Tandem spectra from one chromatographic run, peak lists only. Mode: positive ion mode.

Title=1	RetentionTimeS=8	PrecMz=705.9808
#mz  I
602.0240  15
622.0222  4
644.0123  100
645.0135  8
685.9830  5
705.9801  27
END

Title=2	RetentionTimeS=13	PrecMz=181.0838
#mz  I
80.9680  4
81.9691  4
82.9826  13
86.9936  5
98.9784  22
99.9781  5
108.9622  97
109.9622  11
110.9599  5
110.9887  5
116.9881  23
126.9721  100
127.9743  12
134.9989  18
135.9989  5
136.9692  12
138.9756  5
144.9828  59
145.9833  7
153.0111  12
154.0722  9
162.9943  83
163.9929  6
END

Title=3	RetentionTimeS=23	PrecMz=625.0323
#mz  I
393.9703  2
455.9866  2
475.9933  3
477.9891  4
540.0060  12
558.0178  4
622.0286  100
623.0316  18
END

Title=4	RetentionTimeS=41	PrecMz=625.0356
#mz  I
393.9709  2
475.9940  2
477.9894  4
540.0064  12
558.0167  4
622.0289  100
623.0319  18
END

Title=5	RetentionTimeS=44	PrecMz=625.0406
#mz  I
393.9706  3
455.9876  2
475.9930  2
477.9900  4
540.0060  12
558.0166  4
622.0287  100
623.0314  18
END

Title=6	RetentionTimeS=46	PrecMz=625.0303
#mz  I
393.9709  2
455.9882  2
475.9944  2
477.9898  5
540.0057  11
558.0181  4
622.0287  100
623.0317  18
END

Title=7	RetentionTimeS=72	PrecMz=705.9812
#mz  I
602.0257  18
644.0129  100
645.0204  16
705.9800  42
END

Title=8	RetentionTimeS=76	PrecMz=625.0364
#mz  I
393.9710  3
455.9875  2
475.9938  2
477.9891  5
540.0067  12
558.0168  4
622.0287  100
623.0310  17
END

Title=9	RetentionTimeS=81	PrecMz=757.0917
#mz  I
136.0748  20
602.0384  5
644.0120  100
645.0139  17
END

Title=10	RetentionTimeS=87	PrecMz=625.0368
#mz  I
393.9716  2
455.9873  2
475.9946  2
477.9904  5
540.0066  11
558.0168  4
622.0287  100
623.0312  17
END

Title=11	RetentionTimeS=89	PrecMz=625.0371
#mz  I
393.9716  2
475.9941  2
477.9894  4
540.0059  10
558.0175  3
622.0289  100
623.0314  17
END

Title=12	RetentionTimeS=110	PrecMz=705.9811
#mz  I
84.9600  5
602.0227  15
644.0095  100
645.0218  13
705.9824  32
END

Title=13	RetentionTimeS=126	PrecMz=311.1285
#mz  I
148.0045  9
159.0328  3
179.0473  7
181.0648  4
184.0264  4
197.0608  4
215.0704  4
247.1081  5
249.1552  29
250.1620  7
265.1213  100
266.1240  8
281.1136  5
283.1342  67
284.1365  11
301.1432  52
302.1418  6
303.1378  4
311.1273  17
END

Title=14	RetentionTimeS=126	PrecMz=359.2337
#mz  I
100.1110  6
202.1054  14
209.1665  6
211.1103  4
237.1441  26
246.1487  100
247.1496  6
248.1461  4
249.1573  26
265.1227  19
266.1241  4
283.1350  23
284.1410  4
301.1440  19
302.1471  6
311.1291  9
329.1376  10
END

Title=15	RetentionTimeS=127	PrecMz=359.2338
#mz  I
100.1125  5
139.0880  3
199.0781  3
202.1048  6
211.1122  4
237.1417  10
246.1494  100
249.1575  19
265.1236  22
283.1315  16
284.1368  7
301.0988  3
301.1430  20
311.1293  11
329.1361  7
END

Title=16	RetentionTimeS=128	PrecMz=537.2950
#mz  I
249.1555  5
250.1627  3
265.1220  14
283.1325  14
284.1411  2
301.1463  10
311.1279  100
312.1292  13
329.1379  47
330.1414  7
331.1430  2
491.2918  10
492.2878  3
END

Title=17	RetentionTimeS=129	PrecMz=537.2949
#mz  I
249.1568  8
250.1630  3
265.1223  16
283.1340  12
301.1443  15
311.1272  100
312.1310  16
329.1383  46
330.1403  8
491.2887  9
END

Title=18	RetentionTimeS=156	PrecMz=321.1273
#mz  I
145.0193  9
189.0453  5
233.0712  15
251.0773  8
261.1294  22
277.0981  6
319.1349  100
END

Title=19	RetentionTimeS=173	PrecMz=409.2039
#mz  I
239.1479  4
365.1503  5
391.1949  100
392.1971  19
407.2019  4
409.2036  67
END

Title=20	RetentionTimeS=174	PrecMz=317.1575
#mz  I
149.0581  3
317.1571  100
END

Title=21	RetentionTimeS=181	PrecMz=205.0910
#mz  I
82.9802  3
98.9761  3
100.9913  56
104.0305  12
104.9843  3
113.0365  5
115.0074  3
117.0383  17
119.0022  27
124.9917  11
126.0431  14
127.0063  3
131.0033  3
133.0158  3
139.0519  41
143.0012  11
145.0172  100
146.0188  4
148.0557  5
152.0599  6
159.0321  4
160.0569  2
161.0119  4
161.0648  46
163.0273  53
171.0309  3
175.0297  2
177.0438  3
181.0371  11
183.0773  15
187.0248  3
189.0432  77
205.0899  7
END

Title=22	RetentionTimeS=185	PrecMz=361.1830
#mz  I
361.1829  100
END

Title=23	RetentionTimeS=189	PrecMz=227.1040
#mz  I
95.0255  4
98.9753  5
100.9913  62
104.0303  3
112.9911  3
113.0355  7
117.0388  11
119.0024  21
124.9909  8
126.0441  10
127.0051  4
137.0133  4
139.0520  30
143.0016  10
145.0174  100
146.0219  3
148.0562  8
152.0600  5
160.0552  4
161.0117  5
161.0642  61
163.0277  68
171.0307  4
174.0737  5
177.0426  3
181.0381  15
183.0776  26
187.0274  6
189.0439  83
190.0470  5
205.0907  26
207.0538  41
208.0554  3
215.0610  4
225.0665  5
227.1026  15
END

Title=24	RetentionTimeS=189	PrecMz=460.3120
#mz  I
87.0444  5
89.0599  51
90.0638  9
133.0867  100
134.0871  11
175.0535  9
177.1099  32
193.0683  9
195.0594  8
221.1377  7
246.0743  6
283.1711  5
415.2516  36
416.2552  6
439.2136  6
460.3106  8
END

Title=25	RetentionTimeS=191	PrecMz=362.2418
#mz  I
362.2415  100
END

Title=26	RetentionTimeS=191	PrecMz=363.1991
#mz  I
362.2416  46
363.1989  100
363.2440  8
END

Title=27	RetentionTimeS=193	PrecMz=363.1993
#mz  I
362.2426  32
363.1996  100
363.2446  9
END

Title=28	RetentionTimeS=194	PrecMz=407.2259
#mz  I
405.2100  100
407.2248  90
END

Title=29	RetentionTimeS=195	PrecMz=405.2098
#mz  I
405.2091  100
END

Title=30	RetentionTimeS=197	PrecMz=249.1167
#mz  I
89.0599  4
100.9912  49
113.0359  4
115.0048  4
117.0390  4
119.0012  17
124.9918  7
126.0439  11
139.0523  27
143.0015  13
145.0170  96
146.0195  5
152.0590  12
160.0575  7
161.0108  4
161.0648  57
162.0663  4
163.0275  67
164.0313  5
171.0316  4
174.0720  7
181.0392  17
183.0770  43
187.0286  8
189.0428  100
190.0442  8
196.0859  7
205.0899  29
207.0537  62
208.0574  5
215.0602  4
227.1042  46
231.0540  5
233.0695  94
234.0729  8
249.1173  31
END

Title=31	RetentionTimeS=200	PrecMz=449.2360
#mz  I
449.2354  100
END

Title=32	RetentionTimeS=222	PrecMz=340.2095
#mz  I
58.0442  2
71.0489  5
73.0296  38
80.0560  14
87.0433  11
89.0603  100
102.0686  11
124.0811  14
133.0864  52
134.0888  2
146.0916  2
177.1109  11
END

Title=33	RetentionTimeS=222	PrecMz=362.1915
#mz  I
89.0591  17
133.0878  12
145.0163  7
177.1107  11
189.0419  10
207.0539  14
233.0683  6
234.0727  10
251.0772  7
277.0956  5
337.6797  5
359.6831  19
360.1805  8
362.1911  100
END

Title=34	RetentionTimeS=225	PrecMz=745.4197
#mz  I
745.4194  100
END

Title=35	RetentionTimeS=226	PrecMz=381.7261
#mz  I
89.0592  97
133.0879  41
133.9741  24
145.0167  27
161.0654  32
178.1176  21
189.0462  60
207.0564  49
218.1015  33
233.0708  100
234.0718  33
251.0808  32
262.1258  21
277.0949  81
359.1805  57
365.1488  44
END

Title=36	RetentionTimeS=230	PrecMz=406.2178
#mz  I
89.0599  9
133.0871  20
177.1108  6
403.2045  10
403.7092  8
404.2153  6
406.2158  100
END

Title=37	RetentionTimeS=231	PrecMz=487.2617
#mz  I
89.0598  4
133.0848  1
145.0848  1
207.0543  1
217.0982  1
233.0700  2
251.0832  1
263.0796  1
277.0942  2
287.1458  1
305.1570  1
307.1069  1
321.1458  1
349.1875  2
393.2079  2
405.2087  2
428.2343  2
436.2083  1
437.2319  2
444.1893  1
449.2360  2
462.2408  2
462.7337  1
479.7630  1
481.2645  2
484.2537  17
484.7548  8
485.2548  3
487.2619  100
END

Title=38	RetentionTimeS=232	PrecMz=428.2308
#mz  I
89.0601  6
133.0866  5
144.0771  1
145.0171  1
166.0895  1
174.0714  1
177.1120  3
189.0442  1
196.0836  1
207.0548  1
218.0994  1
221.1376  1
233.0707  3
240.1111  1
251.0847  1
262.1255  1
277.0968  2
321.1234  1
365.1476  1
375.1998  1
403.2077  2
403.7097  1
409.1718  1
425.2217  5
425.7244  6
426.2244  2
428.2303  100
END

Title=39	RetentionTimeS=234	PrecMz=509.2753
#mz  I
89.0599  2
133.0851  2
189.0431  1
233.0665  1
251.0837  1
263.0809  1
277.0989  1
305.1556  1
349.1839  2
361.1808  1
393.2076  2
394.2135  1
405.2072  1
437.2364  2
438.2391  1
449.2353  2
462.2388  1
481.2579  2
484.2516  2
484.7563  1
493.2614  1
506.2661  8
506.7678  7
507.2704  3
509.2745  100
END

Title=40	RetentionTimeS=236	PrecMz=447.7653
#mz  I
89.0597  84
102.0694  9
122.0629  11
133.0867  100
144.0741  13
166.0882  16
174.0732  13
177.1107  69
189.0428  23
218.0994  38
221.1385  27
233.0743  36
240.1105  21
251.0829  30
277.0972  48
365.1552  23
375.1973  11
391.2072  10
425.2227  21
425.7173  20
446.2203  12
END

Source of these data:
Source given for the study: Marine Sediment
Acquired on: impact
Material: marine reef sediment
Method: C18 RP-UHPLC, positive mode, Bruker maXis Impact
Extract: 50% methanol
Study: SEED Sediment Samples Dec 2018
MassIVE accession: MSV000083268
